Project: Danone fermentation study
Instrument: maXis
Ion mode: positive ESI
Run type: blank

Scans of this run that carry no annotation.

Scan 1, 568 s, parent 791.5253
87.0430 -> 97;
99.0818 -> 152;
117.0932 -> 126;
157.1197 -> 381;
235.1649 -> 88;
311.2924 -> 128;
371.2427 -> 88;
470.3092 -> 83;
769.0417 -> 175;
787.5551 -> 91;
788.0558 -> 112;
789.0507 -> 337;
789.5474 -> 263;
791.5333 -> 999

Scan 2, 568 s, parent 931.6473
139.1125 -> 38;
175.1347 -> 82;
186.1243 -> 53;
337.1104 -> 40;
496.3206 -> 42;
650.4745 -> 38;
715.9847 -> 37;
844.0659 -> 76;
844.5823 -> 42;
927.6769 -> 55;
929.0989 -> 45;
929.1664 -> 129;
929.6680 -> 273;
931.6426 -> 999

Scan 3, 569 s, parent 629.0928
81.0303 -> 121;
87.0432 -> 120;
117.0917 -> 83;
175.1301 -> 77;
190.9041 -> 64;
233.1770 -> 168;
247.8269 -> 70;
438.2927 -> 72;
487.3232 -> 78;
590.3912 -> 61;
626.3199 -> 77;
627.1190 -> 102;
627.4545 -> 58;
629.0947 -> 999

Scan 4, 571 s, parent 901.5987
87.0444 -> 180;
117.0918 -> 24;
258.1661 -> 30;
553.2209 -> 47;
765.4944 -> 27;
878.5916 -> 68;
879.0962 -> 103;
879.6072 -> 41;
880.0959 -> 57;
880.5859 -> 34;
899.1259 -> 259;
899.6258 -> 274;
899.9512 -> 42;
901.5976 -> 999

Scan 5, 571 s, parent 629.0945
117.0909 -> 90;
175.1328 -> 38;
215.1473 -> 30;
225.1520 -> 31;
244.1522 -> 37;
253.1707 -> 31;
291.2125 -> 52;
416.4443 -> 29;
487.4090 -> 34;
621.4114 -> 38;
622.4325 -> 40;
625.8860 -> 30;
627.4274 -> 65;
629.0952 -> 999

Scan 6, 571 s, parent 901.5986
87.0435 -> 109;
99.0803 -> 25;
203.1278 -> 43;
553.2268 -> 30;
878.5904 -> 65;
879.0881 -> 85;
879.5899 -> 30;
897.6558 -> 35;
898.9326 -> 23;
899.0038 -> 25;
899.1245 -> 266;
899.6246 -> 272;
900.0585 -> 22;
901.5987 -> 999

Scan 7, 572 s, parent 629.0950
81.0290 -> 45;
117.0903 -> 67;
175.1301 -> 76;
186.1242 -> 85;
233.1758 -> 30;
244.1664 -> 57;
247.8316 -> 36;
255.1534 -> 42;
409.2686 -> 30;
582.8170 -> 29;
626.7540 -> 38;
627.3435 -> 49;
627.4397 -> 91;
629.0965 -> 999

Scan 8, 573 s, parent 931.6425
117.0917 -> 48;
175.1319 -> 63;
186.1240 -> 19;
255.1591 -> 17;
761.5847 -> 20;
844.5737 -> 16;
913.7264 -> 18;
921.1422 -> 18;
928.1730 -> 28;
928.7640 -> 18;
929.1815 -> 125;
929.4557 -> 22;
929.6690 -> 193;
931.6438 -> 999

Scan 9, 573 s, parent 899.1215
87.0435 -> 537;
157.1189 -> 182;
337.0997 -> 163;
842.2458 -> 167;
878.6045 -> 386;
879.0961 -> 679;
879.5941 -> 275;
880.1035 -> 184;
894.7078 -> 167;
895.6049 -> 173;
895.6945 -> 501;
896.6350 -> 299;
897.1304 -> 237;
899.1212 -> 999

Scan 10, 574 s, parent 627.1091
101.0949 -> 385;
115.0729 -> 514;
117.0921 -> 642;
175.1294 -> 478;
186.1259 -> 999;
190.8999 -> 464;
233.1746 -> 485;
244.1595 -> 407;
274.1917 -> 378;
325.2162 -> 471;
447.2982 -> 542;
545.3743 -> 357;
621.4225 -> 364;
625.4915 -> 385

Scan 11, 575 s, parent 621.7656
81.0307 -> 220;
117.0899 -> 500;
186.1231 -> 260;
190.9028 -> 115;
215.1448 -> 216;
267.1811 -> 117;
302.2020 -> 161;
305.8749 -> 124;
371.2455 -> 111;
573.3596 -> 201;
618.7610 -> 107;
619.3695 -> 999;
619.4460 -> 272;
619.5286 -> 918

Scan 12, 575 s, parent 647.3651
117.0903 -> 31;
175.0215 -> 33;
215.0634 -> 28;
273.9634 -> 27;
291.2040 -> 24;
294.2059 -> 28;
300.1353 -> 24;
337.0336 -> 26;
337.1037 -> 999;
338.1150 -> 92;
588.5584 -> 26;
630.6063 -> 25;
644.5004 -> 27;
647.3647 -> 498

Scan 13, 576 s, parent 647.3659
118.0989 -> 21;
157.1220 -> 26;
233.1757 -> 23;
252.1628 -> 21;
263.1314 -> 22;
337.0609 -> 38;
337.1033 -> 999;
338.1081 -> 95;
358.0916 -> 21;
643.7713 -> 23;
644.5778 -> 30;
645.4107 -> 38;
645.4625 -> 27;
647.3653 -> 384

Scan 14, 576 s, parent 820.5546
87.0446 -> 124;
99.0803 -> 79;
117.0898 -> 105;
157.1247 -> 70;
233.1770 -> 95;
291.1886 -> 92;
337.1048 -> 84;
764.5185 -> 177;
764.8549 -> 93;
798.0456 -> 68;
816.5734 -> 141;
818.0816 -> 106;
818.5772 -> 273;
820.5570 -> 999

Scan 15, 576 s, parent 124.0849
83.0659 -> 22;
115.9639 -> 32;
116.9687 -> 41;
124.0861 -> 999

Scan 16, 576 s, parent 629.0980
117.0912 -> 52;
136.0739 -> 43;
175.1375 -> 59;
186.1230 -> 142;
190.8955 -> 43;
233.1974 -> 52;
244.1597 -> 60;
302.2099 -> 70;
351.7225 -> 54;
371.2397 -> 43;
438.2914 -> 50;
575.3819 -> 57;
621.4396 -> 52;
629.0941 -> 999

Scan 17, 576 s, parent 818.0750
117.0882 -> 265;
337.0947 -> 217;
535.2612 -> 182;
764.1977 -> 421;
764.5314 -> 217;
764.8467 -> 185;
797.5457 -> 236;
798.0656 -> 255;
814.5410 -> 660;
815.0395 -> 820;
815.5645 -> 999;
816.0646 -> 948;
816.5632 -> 495;
818.0813 -> 584

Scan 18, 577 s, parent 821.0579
87.0443 -> 96;
117.0891 -> 118;
157.1219 -> 203;
175.1343 -> 145;
235.1616 -> 77;
764.2014 -> 149;
764.5355 -> 84;
764.8506 -> 86;
798.5632 -> 101;
817.5787 -> 75;
818.0759 -> 442;
818.5788 -> 378;
819.0840 -> 154;
821.0572 -> 999

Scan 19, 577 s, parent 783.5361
87.0448 -> 182;
175.1322 -> 82;
313.1925 -> 79;
337.1059 -> 99;
505.3212 -> 86;
737.4840 -> 84;
779.0560 -> 71;
779.1576 -> 73;
780.5444 -> 70;
781.2016 -> 287;
781.5399 -> 267;
781.7528 -> 89;
781.8788 -> 313;
783.5352 -> 999

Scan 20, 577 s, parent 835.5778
175.1334 -> 112;
215.1545 -> 132;
389.2493 -> 115;
447.2939 -> 172;
467.3035 -> 135;
496.3298 -> 156;
554.3784 -> 122;
756.5229 -> 135;
783.8603 -> 132;
795.5461 -> 131;
833.1099 -> 112;
833.5869 -> 156;
833.6508 -> 128;
835.5755 -> 999

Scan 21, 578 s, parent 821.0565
87.0450 -> 87;
99.0801 -> 176;
115.0744 -> 59;
157.1242 -> 70;
264.1790 -> 59;
293.1984 -> 59;
764.1860 -> 56;
764.5306 -> 204;
797.5473 -> 61;
798.0479 -> 67;
818.0800 -> 330;
818.5784 -> 301;
819.0845 -> 281;
821.0539 -> 999

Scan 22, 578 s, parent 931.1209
87.0438 -> 111;
203.1284 -> 72;
843.5572 -> 61;
844.0516 -> 47;
880.2900 -> 54;
908.1223 -> 58;
908.6154 -> 50;
927.7546 -> 61;
928.1410 -> 205;
928.6385 -> 225;
929.1663 -> 229;
929.5333 -> 93;
929.6184 -> 65;
931.1194 -> 999

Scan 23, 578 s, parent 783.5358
81.0323 -> 110;
87.0411 -> 87;
99.0826 -> 99;
117.0899 -> 96;
124.0859 -> 74;
157.1213 -> 89;
506.3589 -> 94;
779.5172 -> 96;
780.5658 -> 90;
781.2025 -> 285;
781.3403 -> 70;
781.5341 -> 251;
781.8843 -> 337;
783.5309 -> 999

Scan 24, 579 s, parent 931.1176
87.0431 -> 110;
117.0886 -> 31;
200.1198 -> 35;
204.1285 -> 28;
313.2010 -> 24;
880.6190 -> 38;
907.6148 -> 53;
908.1132 -> 75;
928.1425 -> 314;
928.6426 -> 288;
929.0088 -> 21;
929.1434 -> 246;
929.4163 -> 26;
931.1246 -> 999

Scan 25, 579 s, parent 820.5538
99.0816 -> 92;
157.1228 -> 66;
206.1448 -> 88;
233.1771 -> 65;
235.1588 -> 66;
337.0943 -> 67;
764.1931 -> 80;
764.5372 -> 82;
797.5560 -> 49;
798.0461 -> 103;
816.5343 -> 94;
818.0795 -> 214;
818.5692 -> 259;
820.5548 -> 999

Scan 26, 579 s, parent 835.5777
87.0423 -> 187;
117.0909 -> 346;
157.1236 -> 146;
233.1748 -> 154;
438.2840 -> 167;
496.3252 -> 168;
525.3523 -> 160;
525.8467 -> 147;
783.8826 -> 149;
795.5423 -> 127;
833.1022 -> 216;
833.6036 -> 316;
833.6641 -> 128;
835.5729 -> 999

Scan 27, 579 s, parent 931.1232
81.0310 -> 46;
87.0433 -> 97;
88.0484 -> 26;
175.1339 -> 24;
203.1292 -> 40;
313.1948 -> 20;
907.6185 -> 46;
908.1181 -> 59;
908.6329 -> 44;
927.1896 -> 25;
928.1434 -> 330;
928.6447 -> 299;
929.1586 -> 214;
931.1221 -> 999

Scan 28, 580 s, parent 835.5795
87.0433 -> 77;
99.0813 -> 60;
117.0886 -> 121;
157.1225 -> 65;
175.1304 -> 66;
233.1722 -> 94;
496.3376 -> 55;
582.8851 -> 53;
737.5060 -> 69;
782.8521 -> 56;
783.1891 -> 73;
833.0914 -> 141;
833.5967 -> 140;
835.5756 -> 999

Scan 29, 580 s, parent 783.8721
87.0458 -> 199;
117.0905 -> 119;
118.0927 -> 102;
203.1237 -> 100;
229.1433 -> 97;
763.0172 -> 106;
780.4948 -> 150;
780.5675 -> 115;
781.2045 -> 252;
781.5342 -> 518;
781.6321 -> 113;
781.8845 -> 336;
782.2079 -> 285;
783.8730 -> 999

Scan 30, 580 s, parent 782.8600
87.0432 -> 602;
99.0788 -> 227;
117.0909 -> 215;
203.1293 -> 311;
233.1761 -> 206;
505.3347 -> 215;
621.4141 -> 194;
670.9567 -> 197;
779.5017 -> 449;
779.5493 -> 353;
779.8893 -> 308;
780.2808 -> 188;
781.2150 -> 494;
782.8563 -> 999

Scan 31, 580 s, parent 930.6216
87.0437 -> 160;
88.0485 -> 18;
117.0880 -> 18;
175.1323 -> 16;
203.1268 -> 23;
261.1700 -> 21;
878.6129 -> 21;
907.6078 -> 43;
908.1161 -> 61;
908.6143 -> 40;
926.6662 -> 24;
928.1450 -> 372;
928.6489 -> 304;
930.6196 -> 999

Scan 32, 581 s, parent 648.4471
117.0929 -> 46;
157.1025 -> 32;
175.1309 -> 27;
297.2775 -> 24;
302.2132 -> 48;
337.0624 -> 47;
337.1055 -> 999;
338.1095 -> 165;
583.3755 -> 28;
603.4029 -> 27;
610.6022 -> 27;
646.4465 -> 32;
646.9219 -> 35;
648.4457 -> 441

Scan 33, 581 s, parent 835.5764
99.0790 -> 68;
117.0908 -> 102;
175.1319 -> 111;
331.2072 -> 75;
337.1036 -> 89;
447.2992 -> 100;
525.3552 -> 88;
612.4156 -> 99;
737.4976 -> 90;
783.1988 -> 109;
783.5359 -> 110;
833.0962 -> 122;
833.6028 -> 199;
835.5786 -> 999

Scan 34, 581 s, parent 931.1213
81.0313 -> 18;
87.0443 -> 59;
117.0905 -> 16;
203.1255 -> 20;
878.6102 -> 23;
907.6146 -> 73;
908.1254 -> 69;
908.6161 -> 47;
927.6850 -> 17;
928.1459 -> 231;
928.6425 -> 250;
929.0490 -> 18;
929.1367 -> 130;
931.1225 -> 999

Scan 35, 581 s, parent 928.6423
81.0312 -> 161;
87.0436 -> 753;
117.0920 -> 164;
203.1304 -> 158;
233.1747 -> 122;
429.2916 -> 108;
844.0565 -> 86;
907.6143 -> 328;
908.1172 -> 302;
908.6191 -> 210;
925.6611 -> 200;
926.1559 -> 91;
926.6750 -> 156;
928.6448 -> 999

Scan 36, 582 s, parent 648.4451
81.0315 -> 48;
157.1227 -> 23;
175.1307 -> 25;
186.1224 -> 38;
215.1432 -> 21;
267.1734 -> 22;
306.2074 -> 24;
313.1981 -> 26;
337.1023 -> 999;
338.1079 -> 149;
445.2861 -> 22;
646.4167 -> 52;
646.9308 -> 27;
648.4428 -> 497

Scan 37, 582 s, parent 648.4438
117.0877 -> 40;
175.1278 -> 41;
186.1232 -> 40;
215.1434 -> 36;
233.1749 -> 36;
244.1677 -> 57;
273.1816 -> 29;
306.2061 -> 27;
337.1046 -> 999;
338.1034 -> 123;
496.8390 -> 34;
608.4199 -> 41;
646.9404 -> 43;
648.4413 -> 648

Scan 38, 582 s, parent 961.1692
175.1345 -> 39;
331.2119 -> 47;
337.1054 -> 38;
873.0869 -> 40;
942.0213 -> 39;
952.7645 -> 54;
957.1630 -> 49;
957.3194 -> 45;
957.6562 -> 43;
958.1850 -> 123;
958.6938 -> 165;
959.1958 -> 130;
959.6514 -> 271;
961.1685 -> 999

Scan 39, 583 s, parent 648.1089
81.0305 -> 39;
117.0924 -> 82;
175.1321 -> 33;
186.1233 -> 35;
215.1451 -> 27;
233.1781 -> 31;
244.1658 -> 36;
247.8283 -> 36;
267.1805 -> 48;
337.1037 -> 999;
338.1076 -> 101;
646.3911 -> 27;
646.4451 -> 77;
648.1089 -> 645

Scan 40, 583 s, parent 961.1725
87.0440 -> 33;
117.0893 -> 42;
175.1355 -> 38;
234.1765 -> 32;
314.2083 -> 25;
337.0986 -> 26;
795.5477 -> 28;
957.6646 -> 38;
957.7296 -> 40;
958.1895 -> 159;
958.6866 -> 129;
959.1992 -> 114;
959.6414 -> 198;
961.1669 -> 999

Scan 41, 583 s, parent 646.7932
81.0308 -> 41;
117.0906 -> 148;
175.1337 -> 70;
186.1203 -> 79;
213.1067 -> 45;
215.1449 -> 64;
244.1721 -> 38;
247.8261 -> 51;
273.1873 -> 41;
283.2650 -> 41;
337.1048 -> 999;
380.2489 -> 54;
608.4249 -> 71;
643.4755 -> 46

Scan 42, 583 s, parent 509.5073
107.0882 -> 78;
190.8963 -> 86;
226.2125 -> 223;
253.2629 -> 244;
254.2466 -> 639;
255.2531 -> 149;
271.2762 -> 114;
281.2951 -> 170;
282.2819 -> 650;
283.2847 -> 175;
299.3029 -> 80;
310.3254 -> 103;
325.7433 -> 86;
509.5048 -> 999

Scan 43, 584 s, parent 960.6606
117.0900 -> 43;
175.1337 -> 39;
233.1740 -> 39;
277.7207 -> 22;
931.0953 -> 32;
957.4510 -> 23;
957.6403 -> 23;
957.6676 -> 29;
957.7337 -> 39;
957.9810 -> 37;
958.1949 -> 199;
958.6931 -> 158;
959.1279 -> 40;
960.6701 -> 999

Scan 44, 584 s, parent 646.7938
81.0307 -> 131;
115.0761 -> 59;
117.0906 -> 155;
175.1338 -> 106;
186.1254 -> 54;
215.1490 -> 44;
233.1796 -> 62;
244.1676 -> 49;
247.8224 -> 122;
248.1607 -> 49;
271.1542 -> 47;
337.1036 -> 999;
351.2288 -> 53;
646.7914 -> 92

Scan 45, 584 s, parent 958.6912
117.0909 -> 221;
175.1342 -> 454;
186.1328 -> 172;
233.1761 -> 319;
388.2480 -> 197;
793.0160 -> 176;
795.5429 -> 180;
842.2261 -> 201;
842.5891 -> 180;
911.6754 -> 180;
955.7204 -> 430;
956.6967 -> 168;
957.0032 -> 164;
958.6953 -> 999

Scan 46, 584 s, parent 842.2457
175.1340 -> 96;
186.1232 -> 100;
337.1047 -> 75;
409.7650 -> 68;
438.2896 -> 71;
467.3055 -> 113;
525.8673 -> 78;
621.4141 -> 68;
783.8818 -> 157;
784.2119 -> 105;
839.9272 -> 254;
840.2603 -> 251;
840.5945 -> 221;
842.2475 -> 999

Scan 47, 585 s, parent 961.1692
87.0434 -> 22;
117.0891 -> 41;
186.1268 -> 28;
215.1421 -> 24;
291.2178 -> 25;
337.0992 -> 46;
429.2881 -> 25;
957.6617 -> 24;
957.9847 -> 25;
958.1804 -> 148;
958.6781 -> 190;
959.1965 -> 145;
959.6482 -> 138;
961.1702 -> 999

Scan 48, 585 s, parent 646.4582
81.0269 -> 82;
117.0892 -> 214;
157.0986 -> 59;
175.1359 -> 65;
186.1236 -> 149;
213.1114 -> 64;
215.1447 -> 146;
244.1655 -> 93;
247.8309 -> 88;
255.1553 -> 70;
267.1813 -> 62;
337.1065 -> 999;
338.1080 -> 66;
644.4427 -> 61

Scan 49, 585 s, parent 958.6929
87.0458 -> 126;
101.0951 -> 129;
117.0915 -> 239;
175.1328 -> 163;
186.1198 -> 174;
233.1744 -> 389;
429.2870 -> 116;
621.4400 -> 139;
647.3763 -> 116;
873.1119 -> 124;
937.6389 -> 126;
956.9430 -> 121;
957.1617 -> 242;
958.6925 -> 999

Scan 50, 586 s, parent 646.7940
117.0924 -> 80;
175.1352 -> 93;
186.1224 -> 76;
215.1489 -> 68;
233.1711 -> 149;
267.1734 -> 67;
273.1880 -> 48;
302.6958 -> 49;
337.1067 -> 999;
365.1344 -> 59;
380.2463 -> 72;
389.2604 -> 51;
643.5252 -> 61;
646.7958 -> 87

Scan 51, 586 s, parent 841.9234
87.0453 -> 57;
438.2873 -> 55;
563.3801 -> 49;
704.6247 -> 55;
705.6221 -> 49;
783.1940 -> 77;
783.5407 -> 106;
783.8813 -> 126;
784.2203 -> 70;
784.5482 -> 52;
838.9544 -> 54;
839.9220 -> 138;
840.2612 -> 151;
841.9157 -> 999

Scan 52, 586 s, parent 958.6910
87.0463 -> 324;
115.0753 -> 162;
117.0919 -> 341;
233.1773 -> 218;
387.1742 -> 152;
389.2486 -> 232;
704.6066 -> 162;
784.2049 -> 152;
793.5316 -> 152;
955.7089 -> 258;
955.7773 -> 199;
955.9888 -> 225;
957.1700 -> 337;
958.6890 -> 999

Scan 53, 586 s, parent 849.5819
99.0811 -> 102;
157.1210 -> 130;
705.6285 -> 127;
783.8884 -> 92;
806.5623 -> 96;
808.0014 -> 195;
809.0070 -> 92;
826.5757 -> 145;
845.5847 -> 208;
846.6642 -> 122;
846.9191 -> 99;
847.1038 -> 215;
847.6103 -> 221;
849.5781 -> 999

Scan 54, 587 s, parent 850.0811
87.0419 -> 73;
99.0792 -> 127;
204.9572 -> 78;
206.1403 -> 105;
805.5253 -> 107;
808.0078 -> 111;
827.0725 -> 154;
827.5732 -> 95;
846.5276 -> 64;
847.0893 -> 283;
847.5917 -> 271;
847.6567 -> 108;
848.1115 -> 191;
850.0784 -> 999

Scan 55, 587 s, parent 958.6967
117.0930 -> 293;
157.1005 -> 213;
175.1314 -> 318;
213.1108 -> 339;
329.1846 -> 280;
331.2116 -> 247;
337.1060 -> 263;
735.4728 -> 196;
936.6325 -> 568;
954.6694 -> 368;
955.7037 -> 268;
956.2198 -> 385;
957.1505 -> 619;
958.7029 -> 999

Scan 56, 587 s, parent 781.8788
81.0311 -> 310;
87.0423 -> 999;
99.0799 -> 383;
117.0906 -> 540;
215.1426 -> 319;
233.1693 -> 302;
247.8338 -> 336;
380.2520 -> 332;
383.2526 -> 310;
467.3080 -> 391;
505.3393 -> 553;
525.3468 -> 306;
737.4933 -> 378;
779.5182 -> 833

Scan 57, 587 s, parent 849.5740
81.0312 -> 72;
87.0426 -> 65;
117.0917 -> 55;
157.1204 -> 58;
826.5768 -> 74;
827.0649 -> 74;
827.5717 -> 54;
845.5925 -> 94;
846.1026 -> 55;
846.9071 -> 95;
847.1072 -> 207;
847.6099 -> 250;
847.6899 -> 103;
849.5798 -> 999

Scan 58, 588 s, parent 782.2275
87.0426 -> 514;
117.0879 -> 436;
175.1315 -> 260;
325.2223 -> 267;
447.3104 -> 241;
467.3174 -> 420;
563.3768 -> 443;
583.8908 -> 234;
737.5062 -> 254;
779.5085 -> 309;
780.2306 -> 273;
780.5346 -> 247;
780.5674 -> 283;
782.2191 -> 999

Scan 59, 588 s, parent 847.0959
243.1436 -> 139;
808.0247 -> 132;
826.5831 -> 270;
827.1087 -> 136;
842.5896 -> 166;
842.9192 -> 183;
843.2674 -> 305;
843.5513 -> 770;
843.6527 -> 120;
844.0615 -> 599;
844.5787 -> 999;
845.0842 -> 530;
845.5876 -> 234;
847.1017 -> 458

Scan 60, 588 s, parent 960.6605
87.0444 -> 72;
117.0904 -> 45;
302.2102 -> 37;
337.1011 -> 30;
894.6301 -> 31;
936.6201 -> 36;
937.1290 -> 35;
937.6439 -> 43;
957.1639 -> 97;
957.6622 -> 174;
957.9705 -> 30;
958.1870 -> 195;
958.6824 -> 170;
960.6631 -> 999

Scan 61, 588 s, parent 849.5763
108.0853 -> 48;
157.1235 -> 76;
203.1296 -> 74;
233.1751 -> 80;
565.4277 -> 58;
797.5325 -> 48;
826.5722 -> 145;
827.0709 -> 67;
845.6064 -> 66;
846.5736 -> 88;
847.1035 -> 261;
847.5986 -> 213;
847.6693 -> 146;
849.5738 -> 999

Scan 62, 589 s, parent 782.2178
87.0437 -> 443;
175.1320 -> 286;
409.2657 -> 241;
438.2909 -> 270;
441.3064 -> 212;
445.2315 -> 212;
447.2936 -> 228;
621.4037 -> 247;
698.4457 -> 241;
737.4892 -> 316;
779.5350 -> 325;
780.5172 -> 371;
780.6101 -> 247;
782.2289 -> 999

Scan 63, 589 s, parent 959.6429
87.0437 -> 95;
117.0923 -> 37;
337.1046 -> 62;
777.5276 -> 36;
873.6270 -> 34;
936.6417 -> 62;
937.1459 -> 74;
937.6451 -> 43;
955.1776 -> 37;
957.1677 -> 304;
957.3242 -> 50;
957.6674 -> 416;
958.0405 -> 51;
959.6393 -> 999

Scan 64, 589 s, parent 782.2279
87.0439 -> 374;
200.1242 -> 283;
305.8723 -> 290;
363.9164 -> 172;
438.2859 -> 214;
467.3165 -> 288;
496.3259 -> 231;
554.3784 -> 246;
621.4152 -> 290;
778.5354 -> 251;
779.4989 -> 312;
779.5455 -> 276;
780.5580 -> 300;
782.2245 -> 999

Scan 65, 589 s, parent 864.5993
117.0915 -> 180;
157.1204 -> 197;
175.1338 -> 214;
581.4092 -> 328;
818.5725 -> 200;
841.9152 -> 239;
860.6009 -> 180;
860.9187 -> 750;
861.2515 -> 384;
861.6096 -> 353;
861.9252 -> 283;
862.1269 -> 183;
862.6000 -> 266;
864.5979 -> 999

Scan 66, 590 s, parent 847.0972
99.0807 -> 171;
157.1245 -> 174;
821.0555 -> 249;
826.5836 -> 267;
827.0711 -> 312;
827.5664 -> 213;
842.9106 -> 348;
843.2510 -> 318;
843.5544 -> 894;
843.6802 -> 183;
844.0588 -> 795;
844.5848 -> 999;
845.0847 -> 507;
847.1027 -> 561

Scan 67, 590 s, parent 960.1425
87.0424 -> 98;
203.1252 -> 22;
229.1396 -> 26;
908.1362 -> 18;
936.6395 -> 39;
937.1372 -> 60;
937.6317 -> 28;
956.7194 -> 33;
957.1608 -> 274;
957.6671 -> 285;
957.9848 -> 19;
958.1777 -> 289;
958.6075 -> 26;
960.1447 -> 999

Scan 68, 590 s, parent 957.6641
87.0431 -> 661;
99.0780 -> 125;
117.0851 -> 175;
175.1334 -> 157;
233.1942 -> 116;
417.2500 -> 116;
908.1249 -> 190;
936.6389 -> 510;
937.1371 -> 507;
937.6302 -> 186;
954.6916 -> 375;
955.1952 -> 198;
955.6833 -> 168;
957.6681 -> 999

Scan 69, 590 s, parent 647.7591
87.0428 -> 89;
117.0906 -> 90;
175.1325 -> 42;
186.1209 -> 70;
215.1461 -> 49;
233.1706 -> 60;
248.1612 -> 41;
258.1620 -> 41;
267.1758 -> 42;
273.1833 -> 70;
337.1046 -> 999;
338.1049 -> 198;
645.7752 -> 71;
647.7545 -> 304

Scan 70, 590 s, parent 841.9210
87.0429 -> 182;
175.1313 -> 90;
235.1629 -> 85;
337.1014 -> 129;
409.2776 -> 76;
555.3757 -> 70;
783.5275 -> 81;
783.8769 -> 164;
784.2098 -> 113;
784.5496 -> 110;
838.6187 -> 72;
839.9287 -> 125;
840.2701 -> 242;
841.9164 -> 999

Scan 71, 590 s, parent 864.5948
157.1221 -> 147;
158.1249 -> 84;
331.2156 -> 88;
389.2377 -> 82;
581.4200 -> 100;
843.2416 -> 100;
860.5821 -> 405;
860.9298 -> 233;
861.2671 -> 250;
861.5886 -> 235;
861.6630 -> 104;
862.1203 -> 338;
862.6237 -> 405;
864.5948 -> 999

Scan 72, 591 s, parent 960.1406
87.0444 -> 103;
203.1279 -> 23;
337.1082 -> 22;
936.6345 -> 72;
937.1340 -> 84;
937.6346 -> 38;
955.6899 -> 25;
956.2135 -> 21;
956.6840 -> 26;
957.1660 -> 234;
957.5417 -> 27;
957.6621 -> 389;
958.1742 -> 260;
960.1415 -> 999

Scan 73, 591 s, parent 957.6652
87.0441 -> 664;
145.0845 -> 99;
175.1362 -> 144;
203.1302 -> 102;
591.3739 -> 99;
936.6561 -> 270;
937.1321 -> 353;
937.6349 -> 144;
938.1519 -> 168;
953.7146 -> 119;
954.6866 -> 236;
955.1841 -> 131;
955.6954 -> 154;
957.6708 -> 999

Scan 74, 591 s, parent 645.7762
81.0301 -> 404;
87.0443 -> 620;
117.0892 -> 261;
175.1350 -> 561;
186.1242 -> 379;
215.1533 -> 492;
244.1713 -> 453;
248.1647 -> 305;
337.1003 -> 999;
363.2625 -> 310;
505.3290 -> 285;
543.3499 -> 271;
642.4459 -> 418;
645.7704 -> 409

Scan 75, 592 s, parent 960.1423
87.0433 -> 82;
203.1259 -> 23;
229.1404 -> 17;
907.6263 -> 26;
936.6334 -> 43;
937.1414 -> 67;
937.6500 -> 46;
938.1354 -> 20;
955.7001 -> 20;
957.1613 -> 279;
957.5851 -> 37;
957.6649 -> 308;
958.1691 -> 195;
960.1432 -> 999

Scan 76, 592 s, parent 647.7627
81.0307 -> 58;
87.0427 -> 56;
117.0903 -> 39;
175.1330 -> 44;
203.1273 -> 33;
233.1693 -> 39;
244.1662 -> 32;
255.1492 -> 26;
337.1052 -> 999;
338.1106 -> 139;
496.3390 -> 28;
611.4184 -> 28;
645.7712 -> 32;
647.7578 -> 475

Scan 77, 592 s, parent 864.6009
115.9445 -> 35;
233.1755 -> 42;
786.5285 -> 46;
841.9081 -> 69;
842.2589 -> 52;
860.5886 -> 228;
860.9163 -> 162;
861.2343 -> 64;
861.2711 -> 77;
861.9498 -> 66;
862.1138 -> 73;
862.6315 -> 109;
862.8300 -> 47;
864.5972 -> 999

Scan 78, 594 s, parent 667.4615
87.0440 -> 93;
117.0918 -> 103;
186.1236 -> 80;
215.1473 -> 119;
244.1664 -> 69;
267.1756 -> 63;
273.1861 -> 87;
305.8755 -> 59;
664.4664 -> 77;
665.4553 -> 100;
665.5705 -> 274;
665.6663 -> 77;
665.9446 -> 82;
667.4591 -> 999

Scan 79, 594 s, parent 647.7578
81.0320 -> 37;
87.0440 -> 146;
117.0899 -> 45;
247.8313 -> 29;
337.0655 -> 72;
337.1043 -> 999;
338.1077 -> 105;
363.2713 -> 34;
438.2914 -> 29;
632.7622 -> 31;
641.4745 -> 31;
645.7734 -> 47;
646.1024 -> 31;
647.7624 -> 519

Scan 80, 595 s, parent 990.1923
87.0425 -> 86;
282.2046 -> 55;
337.1043 -> 111;
365.1414 -> 132;
902.6251 -> 68;
960.1364 -> 60;
974.5353 -> 56;
986.1755 -> 83;
986.6919 -> 114;
987.2085 -> 301;
987.7236 -> 152;
988.1534 -> 63;
988.6688 -> 311;
990.1956 -> 999

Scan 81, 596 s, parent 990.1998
87.0448 -> 81;
117.0901 -> 75;
337.1039 -> 96;
371.2495 -> 53;
937.6470 -> 78;
960.1323 -> 52;
985.6127 -> 52;
986.6808 -> 65;
987.1949 -> 150;
987.7166 -> 133;
988.2056 -> 133;
988.2841 -> 53;
988.6694 -> 252;
990.1898 -> 999

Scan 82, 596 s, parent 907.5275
117.0935 -> 301;
337.1083 -> 252;
525.2343 -> 207;
552.2050 -> 175;
553.1793 -> 274;
553.2271 -> 999;
554.2251 -> 391;
630.2570 -> 185;
817.8820 -> 166;
873.0610 -> 185;
887.9889 -> 207;
903.1175 -> 526;
903.6465 -> 419;
904.6393 -> 211

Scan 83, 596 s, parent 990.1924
117.0936 -> 37;
175.1319 -> 38;
505.3461 -> 35;
874.1340 -> 36;
939.6609 -> 33;
965.6691 -> 32;
986.1810 -> 30;
986.7125 -> 71;
987.2062 -> 255;
987.7080 -> 249;
988.2183 -> 87;
988.5678 -> 41;
988.6826 -> 233;
990.1883 -> 999

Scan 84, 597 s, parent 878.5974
337.1012 -> 194;
380.2426 -> 151;
525.8490 -> 140;
547.2285 -> 132;
563.3779 -> 113;
723.5104 -> 118;
729.4886 -> 129;
856.1237 -> 129;
874.5927 -> 143;
875.6977 -> 151;
876.1163 -> 320;
876.6295 -> 312;
876.6711 -> 224;
878.6078 -> 999

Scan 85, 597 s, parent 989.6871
87.0450 -> 101;
117.0905 -> 64;
175.1360 -> 34;
337.1033 -> 39;
487.3213 -> 42;
902.6028 -> 36;
960.6710 -> 42;
966.1559 -> 36;
986.1984 -> 115;
986.7000 -> 160;
987.1106 -> 44;
987.2119 -> 346;
987.7194 -> 206;
989.6868 -> 999

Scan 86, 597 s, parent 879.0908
353.2321 -> 141;
364.2599 -> 99;
547.2330 -> 225;
607.2499 -> 195;
874.6047 -> 146;
875.0984 -> 165;
875.6069 -> 139;
875.6733 -> 107;
876.1174 -> 244;
876.6511 -> 201;
876.7233 -> 99;
877.1209 -> 146;
877.2822 -> 122;
879.0963 -> 999

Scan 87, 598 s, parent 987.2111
81.0349 -> 161;
117.0895 -> 274;
175.1373 -> 378;
198.9771 -> 156;
292.2257 -> 152;
488.3744 -> 148;
525.8759 -> 152;
701.5258 -> 230;
901.5971 -> 400;
902.5881 -> 161;
902.6288 -> 248;
983.9463 -> 200;
984.7285 -> 191;
987.2141 -> 999

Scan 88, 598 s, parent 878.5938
157.1202 -> 143;
383.2646 -> 78;
447.2964 -> 80;
583.3809 -> 75;
855.5978 -> 110;
856.0981 -> 137;
856.6031 -> 73;
874.6010 -> 83;
875.1043 -> 102;
875.6553 -> 90;
875.7181 -> 86;
876.1149 -> 249;
876.6245 -> 371;
878.5993 -> 999

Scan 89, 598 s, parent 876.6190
99.0792 -> 183;
157.1209 -> 206;
337.1017 -> 163;
466.3034 -> 158;
554.3724 -> 203;
593.2761 -> 214;
737.5040 -> 165;
855.5983 -> 292;
872.5932 -> 531;
873.0744 -> 671;
873.6021 -> 999;
874.0934 -> 636;
874.6077 -> 384;
876.6188 -> 486

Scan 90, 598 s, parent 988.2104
87.0445 -> 471;
117.0928 -> 331;
175.1325 -> 394;
239.1644 -> 509;
371.2392 -> 534;
795.6137 -> 274;
863.6736 -> 267;
880.6072 -> 274;
935.5603 -> 280;
966.6478 -> 331;
985.9283 -> 286;
986.1951 -> 636;
986.6953 -> 382;
988.2211 -> 999

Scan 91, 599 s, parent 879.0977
99.0788 -> 63;
157.1218 -> 52;
360.2499 -> 50;
728.9997 -> 53;
855.6010 -> 73;
856.0875 -> 126;
856.5963 -> 68;
860.9427 -> 58;
875.6164 -> 54;
875.6785 -> 84;
876.1124 -> 172;
876.6206 -> 234;
877.1104 -> 207;
879.0960 -> 999
